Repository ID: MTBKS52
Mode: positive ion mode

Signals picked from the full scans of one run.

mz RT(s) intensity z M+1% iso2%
577.556 1015 5.2e1 - - -
498.895 1015 5.1e1 - - -
690.692 1015 4.7e1 - - -
684.645 1015 3.6e1 - - -
598.629 1015 3.4e1 - - -
533.480 1015 3.2e1 - - -
495.459 1015 2.6e1 - - -
136.021 1015 2.3e1 - - -
488.379 1015 2.0e1 - - -
147.936 1015 1.7e1 - - -
730.724 1015 2.8e1 - - -
355.276 1015 2.7e1 - - -
681.718 1015 1.9e1 - - -
540.551 1016 7.0e1 - - -
658.620 1016 6.1e1 - - -
508.482 1016 4.3e1 - - -
505.441 1016 2.4e1 - - -
517.460 1016 2.0e1 - - -
341.268 1016 1.8e1 - - -
383.305 1016 1.7e1 - - -
607.597 1016 6.5e1 - - -
593.582 1016 5.8e1 - - -
575.526 1016 4.5e1 - - -
591.573 1016 4.4e1 - - -
702.692 1016 3.7e1 - - -
670.628 1016 3.5e1 - - -
599.540 1016 3.1e1 - - -
544.491 1016 2.9e1 - - -
746.719 1016 2.7e1 - - -
466.445 1016 2.0e1 - - -
456.456 1016 1.2e1 - - -
619.597 1017 5.2e1 - - -
498.904 1017 4.9e1 - - -
656.606 1017 4.5e1 - - -
512.517 1017 5.7e1 - - -
672.628 1017 4.9e1 - - -
414.266 1017 4.2e1 - - -
659.621 1017 4.0e1 - - -
615.557 1017 3.8e1 - - -
689.665 1017 3.3e1 - - -
469.922 1017 3.2e1 - - -
355.284 1017 2.7e1 - - -
149.936 1017 2.3e1 - - -
524.829 1017 1.3e1 - - -
644.609 1018 7.1e1 - - -
579.557 1018 6.3e1 - - -
635.627 1018 5.2e1 - - -
555.570 1018 4.2e1 - - -
525.517 1018 3.9e1 - - -
498.507 1018 3.8e1 - - -
704.693 1018 3.7e1 - - -
545.484 1018 2.9e1 - - -
838.813 1018 2.6e1 - - -
504.459 1018 2.5e1 - - -
671.622 1018 2.4e1 - - -
499.497 1018 1.4e1 - - -
429.331 1018 1.4e1 - - -
510.507 1018 5.7e1 - - -
546.499 1018 5.3e1 - - -
728.714 1018 2.6e1 - - -
491.437 1018 1.6e1 - - -
449.360 1018 1.5e1 - - -
593.573 1019 6.5e1 - - -
645.621 1019 3.7e1 - - -
706.713 1019 3.6e1 - - -
682.619 1019 2.5e1 - - -
170.098 1019 1.8e1 - - -
663.658 1019 4.8e1 - - -
541.558 1019 2.8e1 - - -
629.582 1020 4.0e1 - - -
531.450 1020 3.1e1 - - -
466.430 1020 2.2e1 - - -
870.775 1020 1.9e1 - - -
385.288 1020 1.8e1 - - -
621.604 1020 4.9e1 - - -
567.559 1020 4.8e1 - - -
391.289 1020 2.9e1 - - -
406.330 1021 6.7e1 - - -
583.609 1021 4.1e1 - - -
471.338 1021 1.5e1 - - -
672.648 1021 5.7e1 - - -
494.471 1021 4.4e1 - - -
485.491 1021 1.8e1 - - -
136.025 1021 1.5e1 - - -
556.587 1022 4.2e1 1 43 -
575.539 1022 4.1e1 - - -
394.309 1022 2.8e1 - - -
721.748 1022 1.7e1 - - -
647.628 1022 5.8e1 - - -
642.601 1022 4.8e1 - - -
482.467 1022 3.9e1 - - -
492.454 1022 3.7e1 - - -
694.728 1022 3.2e1 - - -
516.448 1022 2.4e1 - - -
600.546 1023 7.0e1 - - -
593.582 1023 6.7e1 - - -
605.579 1023 6.7e1 - - -
571.492 1023 3.3e1 - - -
533.486 1023 3.1e1 - - -
669.636 1023 2.8e1 - - -
